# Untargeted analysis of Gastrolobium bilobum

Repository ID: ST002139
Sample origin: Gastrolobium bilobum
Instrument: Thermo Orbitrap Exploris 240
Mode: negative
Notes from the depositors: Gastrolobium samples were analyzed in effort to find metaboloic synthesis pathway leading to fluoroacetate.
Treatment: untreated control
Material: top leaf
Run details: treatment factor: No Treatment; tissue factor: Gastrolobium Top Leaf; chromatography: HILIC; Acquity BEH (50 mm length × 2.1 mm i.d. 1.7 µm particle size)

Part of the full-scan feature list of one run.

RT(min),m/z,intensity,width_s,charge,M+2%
0.93,364.010,7.2e4,2,-,-
0.93,231.946,5.6e4,2,-,-
0.94,339.066,2.2e5,3,1,-
0.94,307.084,5.9e4,2,-,-
0.94,331.067,5.8e4,1,-,-
0.94,131.035,4.7e5,2,-,-
0.94,150.056,1.0e5,3,-,-
0.94,313.035,9.4e4,3,-,-
0.94,435.224,9.4e4,3,-,-
0.94,301.093,7.9e4,3,-,-
0.94,119.035,5.2e4,3,-,-
0.94,337.069,5.5e5,3,-,-
0.94,157.051,1.1e5,4,-,-
0.94,209.067,5.5e4,2,-,-
0.95,319.082,1.7e5,5,-,-
0.95,366.093,7.2e4,2,-,-
0.95,405.984,6.6e4,3,-,-
0.95,510.089,6.2e4,2,-,-
0.95,450.198,1.8e5,3,1,-
0.95,286.018,8.9e4,6,-,-
0.95,433.208,2.1e5,3,-,-
0.95,423.179,5.3e4,2,-,-
0.96,111.009,6.3e5,2,-,-
0.96,340.921,9.5e4,9,-,-
0.96,565.193,6.0e4,4,-,-
0.96,315.884,5.6e4,5,-,-
0.96,447.093,2.0e5,6,-,-
0.96,349.078,1.5e5,4,-,-
0.96,281.051,1.2e5,6,-,-
0.96,382.078,6.2e4,6,-,-
0.96,226.012,9.7e4,2,-,-
0.96,434.212,5.6e4,3,-,-
0.96,142.999,6.1e5,5,-,-
0.96,253.031,1.2e5,5,-,-
0.96,289.924,5.3e4,2,-,-
0.97,353.109,4.0e5,14,1,-
0.97,273.942,9.0e4,2,-,-
0.98,307.935,1.5e5,3,-,-
0.98,234.832,1.3e5,31,-,-
0.98,66.010,1.0e5,2,-,-
0.98,280.916,9.2e4,2,-,-
0.98,173.082,7.5e4,2,-,-
0.98,345.963,6.0e4,3,-,-
0.98,230.968,5.4e4,2,-,-
0.99,136.863,8.2e4,1,-,-
0.99,56.749,6.4e4,2,-,-
0.99,335.942,5.4e4,3,-,-
0.99,191.056,3.8e5,3,-,-
0.99,68.002,1.3e5,2,-,-
0.99,369.008,8.1e4,1,-,-
0.99,281.099,1.7e5,2,-,-
0.99,387.055,8.4e4,1,-,-
1.00,257.023,1.2e5,2,-,-
1.00,231.939,5.8e4,1,-,-
1.00,318.028,1.0e5,2,-,-
1.00,253.988,9.1e4,2,-,-
1.00,365.072,4.5e5,4,-,-
1.00,120.032,2.2e5,1,-,-
1.00,257.987,1.1e5,3,-,-
1.00,303.081,8.4e4,1,-,-
1.00,286.091,1.5e5,2,-,-
1.00,235.998,1.3e5,4,-,-
1.01,393.123,3.8e5,2,-,-
1.01,371.004,8.7e4,1,-,-
1.01,183.992,8.2e4,3,-,-
1.01,414.102,1.6e5,2,-,-
1.01,133.014,1.0e5,2,-,-
1.01,202.072,1.2e5,2,-,-
1.02,324.958,1.4e5,4,-,-
1.02,56.749,1.2e5,3,-,-
1.02,129.024,1.0e5,1,-,-
1.02,256.971,4.0e5,4,-,-
1.02,102.020,1.5e5,3,-,-
1.02,337.019,1.4e5,4,-,-
1.02,113.990,1.1e5,3,-,-
1.02,226.977,1.5e5,3,-,-
1.02,446.040,9.9e4,2,-,-
1.02,382.063,2.2e5,4,-,-
1.02,318.932,1.3e5,3,-,-
1.02,231.938,1.1e5,1,-,-
1.03,435.958,4.2e5,4,-,-
1.03,182.970,2.9e5,5,-,-
1.03,253.993,2.0e5,3,-,-
1.03,352.089,1.8e5,2,-,-
1.03,197.007,1.7e5,3,-,-
1.03,231.924,1.6e5,2,-,-
1.03,227.992,1.4e5,4,-,-
1.03,308.956,3.0e5,4,-,-
1.03,288.957,2.8e5,1,-,-
1.03,235.998,1.7e5,1,-,-
1.03,172.999,2.5e5,1,-,-
1.03,80.916,2.2e5,5,-,-
1.03,101.934,1.6e5,2,-,-
1.03,393.031,1.5e5,2,-,-
1.04,308.984,2.4e5,6,-,-
1.04,132.992,1.4e5,2,-,-
1.04,367.088,4.8e5,5,-,-
1.04,245.007,3.4e5,1,-,-
1.04,78.918,2.1e5,4,-,-
1.04,195.051,1.8e5,2,-,-
1.04,291.947,1.6e5,5,-,-
1.04,220.767,2.7e5,3,-,-
1.04,415.013,2.6e5,5,-,-
1.04,554.997,2.4e5,5,-,-
1.04,323.062,1.7e5,3,-,-
1.04,68.002,1.4e5,2,-,-
1.04,274.948,6.1e5,3,-,-
1.04,166.996,5.9e5,6,-,-
1.04,259.007,3.1e5,4,-,-
1.04,381.031,3.1e5,4,-,-
1.04,113.991,2.0e5,2,-,-
1.04,418.956,1.9e5,4,-,-
1.04,63.504,1.5e5,4,-,-
1.05,78.919,4.9e5,4,-,-
1.05,117.019,3.7e5,4,-,-
1.05,257.023,1.7e5,2,-,-
1.05,255.937,1.6e5,1,-,-
1.05,367.053,1.4e5,2,-,-
1.05,59.014,1.3e5,1,-,-
1.05,149.046,1.2e5,2,-,-
1.05,180.813,3.4e5,3,-,-
1.05,59.013,1.8e5,6,-,-
1.05,228.986,1.8e5,1,-,-
1.05,309.046,6.2e5,4,-,-
1.05,425.003,3.8e5,4,-,-
1.05,288.957,2.8e5,1,-,-
1.05,405.095,2.5e5,2,-,-
1.05,239.077,1.3e5,2,-,-
1.05,224.763,5.1e5,3,-,-
1.05,250.003,3.6e5,2,-,-
1.05,189.004,3.4e5,4,-,-
1.05,93.021,2.1e5,5,-,-
1.05,202.085,1.9e5,4,-,-
1.05,56.749,1.4e5,1,-,-
1.06,356.013,2.9e5,7,-,-
1.06,116.929,2.7e5,6,-,-
1.06,290.954,2.2e5,3,-,-
1.06,80.917,5.9e5,2,-,-
1.06,503.196,2.6e5,3,-,-
1.06,430.987,2.5e5,4,-,-
1.06,401.948,2.0e5,4,-,-
1.06,386.055,1.9e5,5,-,-
1.06,369.007,1.9e5,3,-,-
1.06,337.078,1.8e5,5,-,-
1.06,176.817,5.0e5,4,-,-
1.06,63.504,1.8e5,2,-,-
1.06,56.749,1.5e5,1,-,-
1.06,239.030,3.9e5,6,-,-
1.06,100.004,1.8e5,2,-,-
1.07,272.026,3.9e5,2,-,-
1.07,202.073,1.9e5,4,-,-
1.07,193.024,1.8e5,4,-,-
1.07,435.225,1.2e5,1,-,-
1.07,174.017,6.3e5,4,-,-
1.07,61.988,4.5e5,6,-,-
1.07,238.009,2.6e5,3,-,-
1.07,368.044,2.6e5,3,-,-
1.07,337.019,2.0e5,3,-,-
1.07,176.028,2.0e5,3,-,-
1.07,83.014,5.9e5,4,-,-
1.07,321.046,2.3e5,3,-,-
1.07,209.989,5.0e5,1,-,-
1.07,307.017,3.2e5,4,-,-
1.07,183.992,1.6e5,3,-,-
1.08,112.012,4.5e5,6,-,-
1.08,348.015,1.9e5,1,-,-
1.08,86.757,1.0e5,2,-,-
1.08,101.024,5.6e5,6,-,-
1.08,410.021,3.3e5,4,-,-
1.08,386.073,2.9e5,5,-,-
1.08,521.042,1.7e5,2,-,-
1.08,73.030,5.2e5,4,-,-
1.08,350.033,3.2e5,2,-,-
1.08,190.036,4.2e5,8,-,-
1.08,393.031,2.3e5,3,-,-
1.08,86.033,1.3e5,2,-,-
1.09,291.036,1.1e5,2,-,-
1.09,275.041,3.2e5,4,-,-
1.09,223.046,2.7e5,4,-,-
1.09,174.007,1.4e5,1,-,-
1.09,127.004,1.2e5,2,-,-
1.10,144.002,6.0e5,5,-,-
1.10,115.004,3.0e5,4,-,-
1.10,335.099,1.9e5,3,-,-
1.10,161.082,1.5e5,5,-,-
1.10,336.999,5.6e5,3,-,-
1.10,93.008,4.8e5,30,-,-
1.10,322.114,2.9e5,3,-,-
1.10,382.063,4.1e5,2,-,-
1.11,357.005,3.7e5,3,-,-
1.11,195.107,5.9e5,3,-,-
1.11,177.040,1.9e5,3,-,-
1.11,375.016,1.6e5,2,-,-
1.11,113.991,1.1e5,2,-,-
1.11,319.067,8.4e4,1,-,-
1.11,93.021,1.5e5,4,-,-
1.11,101.013,9.0e4,3,-,-
1.11,368.062,7.1e4,1,-,-
1.12,163.025,1.9e5,10,-,-
1.12,351.057,8.9e4,1,-,-
